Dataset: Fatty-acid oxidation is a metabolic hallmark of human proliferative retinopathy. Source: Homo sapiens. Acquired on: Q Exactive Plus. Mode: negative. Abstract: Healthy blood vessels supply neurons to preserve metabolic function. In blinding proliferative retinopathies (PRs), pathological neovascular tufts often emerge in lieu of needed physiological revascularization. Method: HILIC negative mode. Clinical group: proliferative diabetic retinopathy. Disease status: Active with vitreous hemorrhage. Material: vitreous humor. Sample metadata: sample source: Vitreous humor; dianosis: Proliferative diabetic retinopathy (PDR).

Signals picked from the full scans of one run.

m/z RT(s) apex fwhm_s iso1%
286.912 718 2.8e5 194 -
295.888 718 1.5e5 164 -
210.932 718 1.9e5 218 -
76.970 718 1.5e6 3 -
76.970 719 1.4e6 2 1
172.950 719 3.8e5 10 -
353.858 721 1.7e5 148 -
89.024 724 1.2e6 5 -
490.802 726 2.8e5 145 -
432.832 726 2.4e5 136 -
155.947 726 7.7e5 68 -
372.866 726 5.8e5 172 -
172.951 726 3.9e5 13 -
212.065 726 1.6e5 14 -
136.991 727 4.2e5 16 -
212.067 727 1.5e5 4 -
89.024 728 1.0e6 2 -
136.991 728 3.2e5 1 -
136.991 730 3.6e5 4 -
161.046 730 3.1e5 3 -
172.952 730 3.0e5 3 -
76.970 731 1.6e6 3 -
95.980 732 4.9e5 38 -
172.951 732 3.5e5 4 -
431.835 732 2.9e5 154 -
419.089 733 1.7e6 16 25
89.024 733 1.2e6 2 -
233.978 733 2.9e5 295 -
235.921 733 2.0e5 226 -
76.970 734 1.5e6 2 -
212.067 734 1.4e5 4 -
76.970 736 1.4e6 2 -
89.024 736 1.0e6 1 -
550.768 736 2.0e5 140 -
165.051 736 4.0e5 15 -
172.951 736 3.9e5 3 -
187.548 736 1.7e5 10 -
314.929 736 1.4e5 200 -
209.543 737 2.3e5 9 -
76.970 737 1.4e6 3 -
187.046 738 5.9e5 15 -
172.950 738 4.1e5 8 -
172.952 738 3.4e5 3 -
212.065 738 1.6e5 7 -
209.041 738 9.0e5 15 -
89.024 740 1.1e6 5 -
95.980 741 4.8e5 6 -
76.970 742 1.4e6 3 -
95.980 742 4.4e5 4 -
89.024 743 8.4e5 2 6
76.970 744 1.4e6 1 -
371.869 744 8.2e5 173 -
161.046 744 1.7e5 6 -
76.970 745 1.5e6 2 -
172.951 745 3.9e5 7 -
212.067 746 1.5e5 6 -
311.902 748 1.3e6 194 8
76.970 748 1.5e6 4 -
116.929 748 3.5e5 65 -
172.952 748 3.4e5 2 -
212.065 748 1.5e5 39 -
337.898 748 1.3e5 82 -
120.022 751 1.8e5 6 -
76.970 751 1.5e6 3 1
430.836 751 9.1e5 163 -
312.899 751 8.3e5 194 -
136.991 751 4.0e5 47 -
243.368 751 1.5e5 11 -
509.812 751 1.4e5 133 -
294.889 752 8.6e5 208 -
390.965 752 2.5e5 173 -
89.024 752 1.2e6 6 4
352.858 752 6.1e5 172 -
448.846 752 2.6e5 140 -
120.022 753 4.3e5 2 -
508.813 753 3.5e5 145 -
142.017 753 2.0e5 3 -
172.951 753 3.6e5 9 -
76.970 754 1.4e6 2 -
120.523 756 3.8e5 2 -
76.970 757 1.4e6 2 -
164.513 757 4.5e5 2 -
412.825 757 2.7e5 148 -
172.951 758 3.4e5 8 -
142.518 758 7.6e5 2 -
76.970 759 1.5e6 7 -
172.952 759 3.1e5 3 -
172.968 761 2.7e5 3 -
285.040 761 1.4e5 7 -
330.034 761 6.7e5 8 -
196.053 761 1.6e6 8 -
142.518 762 1.4e6 7 -
89.024 762 1.1e6 2 -
197.056 762 2.2e5 7 -
172.950 763 3.1e5 5 -
121.025 763 1.6e5 2 -
76.970 765 1.4e6 2 -
172.951 765 3.2e5 7 -
172.952 765 3.2e5 2 -
420.092 766 1.4e5 13 -
